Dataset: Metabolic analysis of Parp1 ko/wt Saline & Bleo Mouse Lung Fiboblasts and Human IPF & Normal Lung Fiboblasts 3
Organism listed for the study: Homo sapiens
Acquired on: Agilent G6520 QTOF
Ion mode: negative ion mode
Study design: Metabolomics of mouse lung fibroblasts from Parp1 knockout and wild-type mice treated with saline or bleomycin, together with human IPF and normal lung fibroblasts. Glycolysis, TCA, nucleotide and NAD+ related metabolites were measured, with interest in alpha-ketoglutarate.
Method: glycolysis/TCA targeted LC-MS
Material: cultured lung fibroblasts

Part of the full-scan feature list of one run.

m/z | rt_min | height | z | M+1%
121.031 | 32.22 | 1.1e3 | - | -
715.967 | 32.22 | 6.5e2 | - | -
897.022 | 32.22 | 6.4e2 | - | -
1034.982 | 32.22 | 6.4e2 | - | -
265.149 | 32.22 | 6.0e2 | - | -
989.015 | 32.24 | 4.8e2 | - | -
248.045 | 32.26 | 1.0e3 | - | -
211.063 | 32.26 | 6.2e2 | - | -
197.808 | 32.26 | 4.8e2 | - | -
234.003 | 32.27 | 5.2e2 | - | -
195.029 | 32.29 | 5.9e2 | - | -
150.933 | 32.31 | 7.1e2 | - | -
173.957 | 32.32 | 8.0e2 | - | -
265.145 | 32.32 | 5.9e2 | - | -
339.025 | 32.32 | 5.8e2 | - | -
151.051 | 32.32 | 5.6e2 | - | -
828.983 | 32.32 | 5.1e2 | - | -
1036.065 | 32.32 | 4.5e2 | - | -
1034.991 | 32.34 | 7.3e2 | - | -
276.932 | 32.34 | 6.1e2 | - | -
142.016 | 32.34 | 5.2e2 | - | -
192.069 | 32.34 | 5.0e2 | - | -
171.100 | 32.36 | 5.6e2 | - | -
449.099 | 32.37 | 6.3e2 | - | -
305.249 | 32.39 | 4.5e2 | - | -
249.973 | 32.41 | 7.0e2 | - | -
603.958 | 32.41 | 7.0e2 | - | -
250.038 | 32.42 | 7.0e2 | - | -
286.104 | 32.42 | 6.1e2 | - | -
983.255 | 32.42 | 4.6e2 | - | -
999.013 | 32.44 | 6.5e2 | - | -
757.975 | 32.44 | 6.0e2 | - | -
469.945 | 32.44 | 5.7e2 | - | -
92.928 | 32.44 | 5.5e2 | - | -
284.264 | 32.46 | 1.1e3 | - | -
269.239 | 32.46 | 5.8e2 | - | -
257.925 | 32.47 | 8.6e2 | - | -
271.153 | 32.47 | 6.0e2 | - | -
271.087 | 32.47 | 5.6e2 | - | -
357.925 | 32.47 | 5.1e2 | - | -
